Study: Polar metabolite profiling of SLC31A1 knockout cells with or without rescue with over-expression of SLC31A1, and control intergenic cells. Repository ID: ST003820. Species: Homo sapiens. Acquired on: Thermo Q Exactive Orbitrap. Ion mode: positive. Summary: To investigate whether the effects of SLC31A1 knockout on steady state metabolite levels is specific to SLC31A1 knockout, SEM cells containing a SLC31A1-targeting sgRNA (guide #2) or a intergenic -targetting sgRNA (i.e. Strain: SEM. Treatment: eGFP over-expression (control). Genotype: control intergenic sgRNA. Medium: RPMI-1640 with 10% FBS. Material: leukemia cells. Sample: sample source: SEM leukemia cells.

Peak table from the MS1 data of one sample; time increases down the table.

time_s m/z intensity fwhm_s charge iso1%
528 389.056 7.5e5 16 - -
528 390.060 5.6e5 11 - -
528 658.066 4.5e5 14 - -
528 452.045 3.2e5 10 - -
528 445.054 2.7e5 11 - -
528 79.450 2.3e5 10 - -
530 719.058 2.3e6 16 - -
530 310.113 2.0e6 13 - -
530 342.044 1.9e6 16 - -
530 518.038 1.3e6 13 - -
530 287.044 1.3e6 16 - -
530 395.048 1.1e6 17 - -
530 495.063 9.9e5 16 - -
530 552.060 8.8e5 8 - -
530 316.056 8.6e5 11 - -
530 84.044 7.6e5 22 - -
530 607.061 7.1e5 10 - -
530 447.051 6.5e5 10 - -
530 554.057 6.4e5 13 - -
530 721.055 5.8e5 14 - -
530 79.007 3.2e5 11 - -
530 79.228 3.0e5 11 - -
530 232.044 3.0e5 13 - -
531 132.059 1.2e6 14 - -
531 73.076 9.8e5 13 - -
531 458.123 7.8e5 10 - -
531 203.223 3.7e5 13 - -
533 78.067 2.3e6 10 - -
533 414.064 1.9e6 11 - -
533 385.154 1.7e6 8 - -
533 269.094 1.1e6 11 - -
533 132.024 8.0e5 13 - -
533 196.064 7.2e5 13 - -
533 289.041 5.3e5 14 - -
533 101.017 3.1e5 24 - -
534 371.042 2.0e6 10 - -
534 304.586 1.6e6 6 - -
534 258.084 1.5e6 14 - -
534 344.073 1.4e6 14 - -
534 387.084 1.3e6 11 - -
534 157.074 1.2e6 11 - -
534 98.984 1.2e6 10 - -
534 550.133 9.5e5 6 - -
534 445.163 8.7e5 10 - -
534 141.138 5.6e5 35 - -
534 109.101 3.9e5 137 - -
534 71.072 3.7e5 16 - -
536 296.065 2.5e6 10 - -
536 132.070 2.4e6 17 - -
536 164.091 2.4e6 16 - -
536 261.605 2.3e6 8 - -
536 536.117 2.3e6 6 - -
536 422.050 2.2e6 11 - -
536 251.124 2.1e6 13 - -
536 377.050 1.4e6 13 - -
536 132.106 1.3e6 8 - -
536 86.096 1.3e6 13 - -
536 676.064 1.2e6 13 - -
536 523.199 1.1e6 13 - -
536 75.100 1.0e6 13 - -
536 391.284 1.0e6 24 - -
536 247.093 8.8e5 16 - -
536 290.134 8.5e5 13 - -
536 247.973 7.3e5 13 - -
536 132.087 7.2e5 13 - -
536 166.026 5.3e5 14 - -
536 132.036 5.3e5 14 - -
536 421.054 5.1e5 13 - -
536 156.084 4.9e5 11 - -
536 709.129 4.9e5 11 - -
536 210.087 4.7e5 19 - -
536 91.736 3.5e5 17 - -
538 257.997 2.2e6 16 - -
538 114.066 2.2e6 14 - -
538 133.074 2.0e6 14 - -
538 431.147 1.8e6 8 - -
538 258.067 1.6e6 10 - -
538 258.148 1.4e6 13 - -
538 258.076 1.3e6 8 - -
538 389.179 1.3e6 10 - -
538 318.076 1.1e6 8 - -
538 240.100 9.3e5 11 - -
538 71.073 8.3e5 14 - -
538 612.171 7.0e5 6 - -
538 186.160 6.3e5 21 - -
539 135.095 1.4e6 14 - -
539 666.132 1.2e6 13 - -
539 356.072 7.8e5 29 - -
539 259.025 6.7e5 10 - -
541 91.058 8.6e5 16 - -
541 182.033 6.9e5 14 - -
541 217.129 6.8e5 11 - -
541 170.165 5.6e5 45 - -
541 211.019 4.6e5 11 - -
542 405.209 1.3e6 16 - -
544 131.082 5.3e5 10 - -
544 105.104 5.2e5 21 - -
544 270.054 4.7e5 14 - -
544 258.055 4.4e5 8 - -
544 175.071 3.4e5 18 - -
544 115.075 3.4e5 11 - -
544 70.065 3.3e5 11 - -
544 123.988 2.7e5 11 - -
546 139.123 2.3e6 78 - -
546 104.103 9.1e5 10 - -
546 294.054 4.7e5 42 - -
546 231.097 4.5e5 8 - -
546 104.101 4.2e5 10 - -
546 431.384 2.5e5 8 - -
546 200.055 2.3e5 10 - -
546 228.098 2.3e5 11 - -
546 112.051 1.6e5 13 - -
547 155.045 1.9e6 11 - -
547 194.066 1.5e6 29 - -
547 141.999 7.9e5 11 - -
547 194.102 6.0e5 11 - -
547 208.082 6.0e5 10 - -
547 278.124 4.5e5 11 - -
547 226.180 4.4e5 22 - -
547 284.196 3.7e5 10 - -
547 502.137 3.5e5 14 - -
547 224.076 3.4e5 6 - -
547 171.149 3.3e5 43 - -
547 218.113 2.8e5 8 - -
547 212.164 2.6e5 14 - -
547 237.108 2.4e5 6 - -
547 185.056 1.9e5 13 - -
547 298.097 1.9e5 6 - -
547 245.113 1.8e5 6 - -
547 211.071 1.7e5 11 - -
547 253.023 1.6e5 10 - -
549 142.050 9.1e5 56 - -
549 377.203 8.9e5 11 - -
549 188.103 7.4e5 11 - -
549 182.084 4.4e5 19 - -
549 213.087 3.8e5 13 - -
549 104.079 3.3e5 19 - -
549 219.097 3.1e5 13 - -
549 185.092 2.9e5 18 - -
549 229.199 2.8e5 27 - -
549 399.032 2.5e5 11 - -
549 200.164 2.2e5 11 - -
549 233.113 2.1e5 10 - -
550 104.111 7.1e5 19 - -
550 189.123 3.5e5 18 - -
550 119.045 3.1e5 18 - -
550 326.012 2.6e5 8 - -
550 193.133 2.0e5 8 - -
552 339.108 2.0e6 11 - -
552 123.040 1.6e6 80 - -
552 144.048 8.4e5 43 - -
552 125.107 4.3e5 43 - -
552 157.061 3.0e5 13 - -
552 286.151 3.0e5 19 - -
552 184.108 3.0e5 13 - -
552 517.121 2.9e5 6 - -
552 194.052 2.4e5 18 - -
554 72.081 1.8e6 45 - -
554 229.118 1.2e6 18 - -
554 192.039 7.7e5 13 - -
554 345.077 7.4e5 18 - -
554 130.087 5.0e5 16 - -
554 200.201 4.4e5 40 - -
554 325.127 3.4e5 10 - -
554 426.048 3.2e5 11 - -
554 524.119 2.3e5 11 - -
554 117.102 2.1e5 11 - -
555 230.186 1.6e6 29 - -
555 191.040 7.0e5 10 - -
555 304.161 5.0e5 14 - -
555 171.055 4.5e5 8 - -
555 246.181 3.8e5 27 - -
555 126.066 3.8e5 14 - -
555 152.031 3.6e5 16 - -
555 154.061 3.0e5 21 - -
555 290.269 2.4e5 38 - -
555 153.066 2.4e5 11 - -
557 147.081 2.5e6 16 - -
557 122.071 2.2e6 38 - -
557 130.054 2.0e6 18 - -
557 147.068 1.8e6 18 - -
557 130.043 1.6e6 14 - -
557 332.562 1.1e6 13 - -
557 316.127 1.0e6 11 - -
557 110.027 9.9e5 14 - -
557 147.088 8.2e5 14 - -
557 147.123 8.1e5 14 - -
557 147.086 7.9e5 14 - -
557 147.091 6.9e5 13 - -
557 147.066 6.7e5 16 - -
557 130.062 5.7e5 14 - -
557 130.039 5.7e5 16 - -
557 686.099 5.2e5 14 - -
557 542.068 5.0e5 18 - -
557 117.138 2.5e5 43 - -
557 392.287 2.3e5 38 - -
557 84.081 1.9e5 35 - -
558 235.634 1.8e6 14 2 22
558 131.047 1.5e6 16 - -
558 185.032 6.4e5 11 - -
558 470.261 5.9e5 14 - -
558 73.790 5.8e5 16 - -
558 73.789 4.7e5 14 - -
558 112.039 4.1e5 18 - -
558 768.091 3.8e5 16 - -
558 761.589 2.7e5 27 - -
558 139.050 2.5e5 37 - -
558 73.901 1.7e5 6 - -
560 147.084 1.7e6 16 - -
560 130.010 9.7e5 13 - -
560 130.089 9.2e5 13 - -
560 151.048 6.3e5 16 - -
560 225.054 5.8e5 18 - -
560 157.097 5.0e5 32 - -
560 124.041 3.5e5 13 - -
560 167.081 3.4e5 29 - -
560 107.060 3.1e5 14 - -
560 235.913 3.0e5 29 - -
560 85.028 2.3e5 14 - -
560 210.072 2.1e5 10 - -
560 269.099 1.9e5 24 - -
562 130.056 2.4e6 10 - -
562 147.029 1.1e6 16 - -
562 130.058 9.2e5 11 - -
562 190.118 9.0e5 11 - -
562 130.091 6.1e5 10 - -
562 155.106 4.1e5 45 - -
562 358.164 2.9e5 16 - -
562 690.112 2.4e5 16 - -
562 98.096 2.2e5 38 - -
563 147.125 1.1e6 18 - -
563 149.083 6.5e5 16 - -
563 130.066 5.7e5 19 - -
563 243.097 5.7e5 30 - -
563 102.074 4.4e5 19 - -
563 215.223 2.9e5 10 - -
563 428.037 2.4e5 14 - -
563 118.123 2.1e5 19 - -
563 197.092 1.7e5 19 - -
565 167.048 1.3e6 13 - -
565 108.011 4.2e5 10 - -
565 251.036 4.1e5 11 - -
565 144.077 3.9e5 8 - -
565 143.048 3.9e5 11 - -
565 789.619 2.6e5 13 - -
565 144.138 2.5e5 40 - -
565 385.172 2.1e5 8 - -
566 199.071 1.5e6 13 - -
566 115.123 1.4e6 57 - -
566 249.108 1.2e6 21 - -
566 112.112 1.1e6 51 - -
566 74.024 5.5e5 11 - -
566 202.180 5.1e5 43 - -
566 523.048 5.0e5 8 - -
566 773.077 3.7e5 6 - -
566 508.105 3.1e5 10 - -
566 233.915 2.5e5 30 - -
566 230.044 2.4e5 10 - -
566 279.159 2.1e5 16 - -
568 244.165 9.9e5 29 - -
568 169.986 8.3e5 19 - -
568 157.061 7.0e5 14 - -
568 389.178 6.7e5 11 - -
568 176.103 5.7e5 11 - -
568 203.223 5.3e5 16 - -
568 398.033 5.1e5 10 - -
568 133.055 4.9e5 6 - -
568 329.193 4.2e5 13 - -
568 148.004 3.4e5 14 - -
568 127.021 2.8e5 10 - -
568 207.124 2.8e5 19 - -
568 122.084 2.8e5 18 - -
568 420.015 2.5e5 11 - -
568 186.017 2.2e5 10 - -
568 139.086 2.1e5 16 - -
568 114.055 2.1e5 21 - -
568 126.091 1.9e5 16 - -
568 128.034 1.9e5 16 - -
568 194.066 1.8e5 11 - -
568 273.175 1.7e5 11 - -
568 139.018 1.5e5 14 - -
570 129.139 2.4e6 38 - -
570 110.071 1.9e6 18 - -
570 88.039 9.5e5 11 - -
570 205.118 7.1e5 14 - -
570 95.060 6.7e5 24 - -
570 134.058 4.7e5 11 - -
570 344.066 3.3e5 13 - -
570 188.176 3.0e5 19 - -
570 72.044 2.6e5 16 - -
570 387.199 2.5e5 11 - -
570 126.055 2.3e5 14 - -
570 276.155 2.1e5 11 - -
570 196.057 2.0e5 8 - -
570 323.145 1.8e5 14 - -
570 243.207 1.6e5 16 - -
570 216.098 1.5e5 11 - -
571 106.050 1.1e6 6 - -
571 233.077 5.7e5 18 - -
571 133.067 4.4e5 6 - -
571 112.050 2.9e5 21 - -
571 304.114 2.7e5 14 - -
571 502.066 2.6e5 18 - -
571 255.169 2.4e5 14 - -
571 187.071 2.2e5 16 - -
571 174.149 1.8e5 16 - -
571 185.092 1.7e5 13 - -
571 82.014 1.6e5 40 - -
571 117.074 1.5e5 19 - -
573 227.148 1.1e6 16 - -
573 219.134 1.0e6 14 - -
573 134.045 2.1e5 8 - -
573 171.017 1.9e5 10 - -
573 193.134 1.8e5 16 - -
573 136.087 1.7e5 13 - -
573 196.108 1.6e5 16 - -
573 365.105 1.6e5 14 - -
574 263.087 1.6e6 13 - -
574 212.053 1.2e6 11 - -
574 172.060 7.6e5 13 - -
574 361.172 4.6e5 13 - -
574 177.025 4.4e5 13 - -
574 419.189 2.8e5 11 - -
574 173.136 2.6e5 16 - -
574 104.067 2.5e5 11 - -
574 177.087 2.4e5 13 - -
574 184.181 2.2e5 14 - -
574 156.102 1.7e5 16 - -
576 146.980 2.2e6 38 1 8
576 90.091 2.0e6 24 - -
576 101.060 1.6e6 13 1 7
576 105.074 1.5e6 13 1 12
576 164.067 9.7e5 43 - -
576 245.077 3.6e5 14 - -
576 191.066 2.9e5 11 - -
576 284.197 2.7e5 19 - -
576 214.180 2.7e5 42 - -
576 141.051 2.5e5 19 - -
576 431.385 2.3e5 13 - -
576 263.074 2.3e5 8 - -
576 241.154 2.1e5 22 - -
576 285.069 2.1e5 8 - -
576 124.041 1.9e5 16 - -
576 258.054 1.7e5 14 - -
576 198.088 1.6e5 13 - -
578 132.065 2.0e6 10 - -
578 227.114 1.1e6 14 - -
578 100.076 1.1e6 14 - -
578 128.071 6.7e5 14 - -
578 203.114 5.3e5 10 - -
578 377.050 4.7e5 10 - -
578 202.071 4.3e5 10 - -
578 115.075 3.2e5 22 - -
578 358.072 2.8e5 16 - -
578 333.107 2.8e5 11 - -
578 120.044 2.4e5 13 - -
578 78.055 2.3e5 8 - -
578 146.081 2.2e5 14 - -
578 156.990 2.2e5 11 - -
578 131.162 2.0e5 11 - -
578 203.103 1.8e5 10 - -
578 399.032 1.6e5 10 - -
579 81.045 7.7e5 37 - -
579 189.087 5.9e5 16 - -
579 185.056 4.7e5 10 - -
579 267.097 3.8e5 10 - -
579 211.071 2.6e5 19 - -
579 213.087 2.3e5 18 - -
579 173.128 1.7e5 16 - -
581 89.107 8.4e5 21 - -
581 229.082 8.0e5 8 - -
581 333.177 7.2e5 10 - -
581 202.155 7.0e5 29 - -
581 118.065 6.9e5 19 - -
581 98.071 5.5e5 14 - -
581 175.071 4.8e5 13 - -
581 227.102 4.1e5 42 - -
581 172.116 3.7e5 42 - -
581 215.066 3.2e5 11 - -
581 142.061 3.0e5 10 - -
581 217.082 1.9e5 19 - -
582 250.093 2.4e6 10 - -
582 252.108 1.7e6 8 - -
582 158.165 1.3e6 67 - -
582 272.171 1.0e6 35 - -
582 234.077 9.6e5 6 - -
582 391.193 6.6e5 11 - -
582 171.185 4.8e5 19 - -
582 300.092 3.6e5 6 - -
582 117.066 2.9e5 10 - -
582 125.038 2.8e5 42 - -
582 244.191 2.6e5 43 - -
582 108.055 1.9e5 16 - -
582 137.065 1.6e5 14 - -
584 238.045 1.3e6 10 - -
584 102.128 1.1e6 601 - -
584 199.144 1.1e6 11 - -
584 363.187 7.8e5 6 - -
584 257.148 7.5e5 8 - -
584 425.044 6.7e5 10 - -
